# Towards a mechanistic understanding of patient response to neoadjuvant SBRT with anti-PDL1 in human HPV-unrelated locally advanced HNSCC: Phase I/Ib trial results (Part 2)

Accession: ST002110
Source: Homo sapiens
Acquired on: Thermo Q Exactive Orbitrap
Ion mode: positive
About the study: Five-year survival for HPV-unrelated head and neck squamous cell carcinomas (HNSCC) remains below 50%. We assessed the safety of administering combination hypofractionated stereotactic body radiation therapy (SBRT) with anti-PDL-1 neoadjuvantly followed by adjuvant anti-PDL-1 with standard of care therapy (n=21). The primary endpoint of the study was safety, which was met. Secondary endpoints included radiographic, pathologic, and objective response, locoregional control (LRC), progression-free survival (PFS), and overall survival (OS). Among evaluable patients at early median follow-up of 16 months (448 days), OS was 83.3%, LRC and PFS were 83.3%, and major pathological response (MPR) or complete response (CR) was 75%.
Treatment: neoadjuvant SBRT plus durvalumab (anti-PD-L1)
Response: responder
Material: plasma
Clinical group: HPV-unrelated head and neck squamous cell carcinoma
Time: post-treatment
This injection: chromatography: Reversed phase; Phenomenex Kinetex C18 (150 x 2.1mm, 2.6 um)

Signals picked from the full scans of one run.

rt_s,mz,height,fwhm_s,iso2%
97,236.074,5.7e4,25,-
97,652.733,5.3e4,9,-
97,375.878,4.7e4,12,-
97,99.014,4.3e4,6,-
97,703.824,3.2e4,16,-
97,250.038,3.1e4,4,-
97,367.892,3.0e4,10,-
97,70.073,2.5e4,9,-
97,192.053,2.5e4,6,-
97,197.117,2.0e4,6,-
97,112.076,1.8e4,2,-
98,208.014,3.3e4,21,-
98,157.994,3.0e4,5,-
98,757.727,2.8e4,6,-
98,115.095,2.5e4,7,-
98,176.128,2.1e4,3,-
99,241.216,2.2e4,2,-
99,156.981,2.0e4,2,-
99,237.087,6.7e4,23,-
99,246.042,2.7e4,13,-
99,220.051,2.2e4,24,-
99,197.153,1.7e4,6,-
100,69.070,3.8e5,20,-
100,245.034,8.9e4,19,-
100,240.055,3.2e4,18,-
100,157.013,2.0e4,4,-
100,347.012,1.8e4,3,-
101,79.021,2.7e5,65,-
101,88.112,1.5e5,10,-
101,172.976,7.2e4,6,-
101,203.994,2.7e4,4,-
101,132.066,2.5e4,7,-
101,331.915,2.5e4,5,-
101,205.107,2.4e4,3,-
101,235.005,2.4e4,5,-
101,151.941,2.4e4,4,-
101,235.169,2.3e4,4,-
101,223.096,2.2e4,2,-
101,135.117,2.1e4,13,-
101,129.091,2.1e4,8,-
